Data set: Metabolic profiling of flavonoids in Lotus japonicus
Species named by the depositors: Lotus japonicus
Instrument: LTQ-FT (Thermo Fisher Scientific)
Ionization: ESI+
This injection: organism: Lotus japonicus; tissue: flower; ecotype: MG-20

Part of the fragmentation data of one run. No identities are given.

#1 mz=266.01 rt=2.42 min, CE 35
above 25% of base peak: 249.07

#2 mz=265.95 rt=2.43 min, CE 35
above 25% of base peak: 249.08

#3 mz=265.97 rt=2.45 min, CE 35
above 25% of base peak: 249.02

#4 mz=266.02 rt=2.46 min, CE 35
above 25% of base peak: 249.12

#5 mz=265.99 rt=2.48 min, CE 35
above 25% of base peak: 249.04

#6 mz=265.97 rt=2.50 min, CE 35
above 25% of base peak: 249.03

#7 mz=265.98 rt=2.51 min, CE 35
above 25% of base peak: 249.04

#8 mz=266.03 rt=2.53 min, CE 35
above 25% of base peak: 249.07

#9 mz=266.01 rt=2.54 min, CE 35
above 25% of base peak: 249.15

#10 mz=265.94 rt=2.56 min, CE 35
above 25% of base peak: 249.00

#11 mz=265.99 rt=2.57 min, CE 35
above 25% of base peak: 249.16

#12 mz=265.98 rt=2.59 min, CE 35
above 25% of base peak: 249.06

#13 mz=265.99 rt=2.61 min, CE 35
above 25% of base peak: 249.09

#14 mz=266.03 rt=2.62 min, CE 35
above 25% of base peak: 249.01

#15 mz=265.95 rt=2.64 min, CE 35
above 25% of base peak: 249.12

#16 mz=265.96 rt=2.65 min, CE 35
above 25% of base peak: 249.14

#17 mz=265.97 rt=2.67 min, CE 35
above 25% of base peak: 249.02

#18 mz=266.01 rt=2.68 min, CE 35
above 25% of base peak: 249.06

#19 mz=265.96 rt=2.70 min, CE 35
above 25% of base peak: 249.07

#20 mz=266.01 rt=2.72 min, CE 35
above 25% of base peak: 249.05

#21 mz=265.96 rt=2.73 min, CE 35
above 25% of base peak: 249.13

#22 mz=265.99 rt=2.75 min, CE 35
above 25% of base peak: 249.05

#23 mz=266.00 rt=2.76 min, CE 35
above 25% of base peak: 249.05

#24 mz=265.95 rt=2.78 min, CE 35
above 25% of base peak: 249.04

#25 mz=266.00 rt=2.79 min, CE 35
above 25% of base peak: 249.07

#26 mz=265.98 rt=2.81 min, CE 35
above 25% of base peak: 249.05

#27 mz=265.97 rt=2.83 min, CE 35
above 25% of base peak: 249.15

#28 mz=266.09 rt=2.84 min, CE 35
above 25% of base peak: 249.04

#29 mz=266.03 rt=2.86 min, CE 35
above 25% of base peak: 249.06

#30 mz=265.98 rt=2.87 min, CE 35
above 25% of base peak: 249.05

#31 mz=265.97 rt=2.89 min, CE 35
above 25% of base peak: 249.07

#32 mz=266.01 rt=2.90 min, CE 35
above 25% of base peak: 249.03

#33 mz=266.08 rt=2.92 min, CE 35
above 25% of base peak: 249.01

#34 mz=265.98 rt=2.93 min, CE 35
above 25% of base peak: 249.01

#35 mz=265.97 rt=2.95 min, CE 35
above 25% of base peak: 249.06

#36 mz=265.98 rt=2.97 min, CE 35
above 25% of base peak: 249.05

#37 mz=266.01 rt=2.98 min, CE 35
above 25% of base peak: 249.07

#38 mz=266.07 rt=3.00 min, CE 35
above 25% of base peak: 249.11

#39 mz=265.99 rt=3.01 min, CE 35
above 25% of base peak: 249.11

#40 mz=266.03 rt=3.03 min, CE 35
above 25% of base peak: 249.04

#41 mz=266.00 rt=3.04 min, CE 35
above 25% of base peak: 249.06

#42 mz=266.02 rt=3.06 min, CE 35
above 25% of base peak: 249.08

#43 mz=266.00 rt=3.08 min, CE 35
above 25% of base peak: 249.11

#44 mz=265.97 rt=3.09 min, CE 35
above 25% of base peak: 249.06

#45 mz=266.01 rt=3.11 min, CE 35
above 25% of base peak: 249.16

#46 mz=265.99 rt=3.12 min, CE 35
above 25% of base peak: 249.07

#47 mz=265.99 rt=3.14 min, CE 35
above 25% of base peak: 249.06

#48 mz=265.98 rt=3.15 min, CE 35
above 25% of base peak: 249.07

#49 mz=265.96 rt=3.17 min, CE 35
above 25% of base peak: 249.08

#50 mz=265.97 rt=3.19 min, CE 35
above 25% of base peak: 249.07

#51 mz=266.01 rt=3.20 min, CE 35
above 25% of base peak: 249.08

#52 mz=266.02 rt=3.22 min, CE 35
above 25% of base peak: 249.04

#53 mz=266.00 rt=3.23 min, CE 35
above 25% of base peak: 249.08

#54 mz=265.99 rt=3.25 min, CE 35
above 25% of base peak: 249.08

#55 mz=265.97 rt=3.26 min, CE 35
above 25% of base peak: 249.05

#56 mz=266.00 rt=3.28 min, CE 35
above 25% of base peak: 249.09

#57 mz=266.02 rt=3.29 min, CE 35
above 25% of base peak: 249.09

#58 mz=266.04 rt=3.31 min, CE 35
above 25% of base peak: 249.06

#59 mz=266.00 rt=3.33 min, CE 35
above 25% of base peak: 249.14
5-25%: 248.53

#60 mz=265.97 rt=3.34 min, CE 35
above 25% of base peak: 249.02

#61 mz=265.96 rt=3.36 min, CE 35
above 25% of base peak: 249.05

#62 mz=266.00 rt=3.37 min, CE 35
above 25% of base peak: 249.02

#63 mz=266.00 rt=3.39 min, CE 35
above 25% of base peak: 249.04

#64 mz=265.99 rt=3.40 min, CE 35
above 25% of base peak: 249.10

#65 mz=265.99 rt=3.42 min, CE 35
above 25% of base peak: 249.08

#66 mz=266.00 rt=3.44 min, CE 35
above 25% of base peak: 249.14

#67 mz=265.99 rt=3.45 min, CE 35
above 25% of base peak: 249.02

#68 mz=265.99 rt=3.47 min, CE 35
above 25% of base peak: 249.05

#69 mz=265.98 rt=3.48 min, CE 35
above 25% of base peak: 249.04

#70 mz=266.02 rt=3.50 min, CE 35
above 25% of base peak: 249.08

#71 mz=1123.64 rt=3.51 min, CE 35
above 25% of base peak: 1065.62, 1066.61
5-25%: 994.62, 1067.66, 1105.62, 1106.66
below 5%: 995.57, 1037.64, 1095.55, 1107.65

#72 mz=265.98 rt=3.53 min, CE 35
above 25% of base peak: 249.05

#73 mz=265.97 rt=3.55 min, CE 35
above 25% of base peak: 249.02

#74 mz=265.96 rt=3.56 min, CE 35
above 25% of base peak: 249.06

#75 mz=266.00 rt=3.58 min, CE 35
above 25% of base peak: 249.05

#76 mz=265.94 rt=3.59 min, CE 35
above 25% of base peak: 249.02

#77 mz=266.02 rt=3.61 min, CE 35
above 25% of base peak: 249.04

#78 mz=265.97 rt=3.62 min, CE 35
above 25% of base peak: 249.08

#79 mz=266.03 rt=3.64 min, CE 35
above 25% of base peak: 249.03

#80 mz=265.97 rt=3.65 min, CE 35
above 25% of base peak: 249.00

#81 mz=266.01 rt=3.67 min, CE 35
above 25% of base peak: 249.10

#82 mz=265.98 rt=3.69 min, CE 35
above 25% of base peak: 249.04

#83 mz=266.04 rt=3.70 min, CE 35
above 25% of base peak: 249.10

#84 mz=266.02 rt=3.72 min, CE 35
above 25% of base peak: 249.06

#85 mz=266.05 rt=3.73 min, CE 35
above 25% of base peak: 249.14

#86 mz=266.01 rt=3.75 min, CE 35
above 25% of base peak: 249.04

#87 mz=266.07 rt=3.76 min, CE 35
above 25% of base peak: 249.15

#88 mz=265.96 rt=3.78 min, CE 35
above 25% of base peak: 249.09

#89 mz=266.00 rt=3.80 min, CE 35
above 25% of base peak: 249.01

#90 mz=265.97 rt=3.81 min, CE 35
above 25% of base peak: 249.08

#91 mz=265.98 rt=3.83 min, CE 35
above 25% of base peak: 249.16

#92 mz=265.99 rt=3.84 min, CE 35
above 25% of base peak: 249.05

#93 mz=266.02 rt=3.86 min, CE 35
above 25% of base peak: 249.03

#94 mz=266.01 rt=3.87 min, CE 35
above 25% of base peak: 249.09

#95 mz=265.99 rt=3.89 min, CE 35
above 25% of base peak: 249.08

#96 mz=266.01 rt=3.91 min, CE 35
above 25% of base peak: 249.06

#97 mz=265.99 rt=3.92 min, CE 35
above 25% of base peak: 249.07

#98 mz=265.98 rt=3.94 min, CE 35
above 25% of base peak: 249.05

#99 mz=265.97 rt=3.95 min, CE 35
above 25% of base peak: 249.00

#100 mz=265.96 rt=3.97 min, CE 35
above 25% of base peak: 249.07
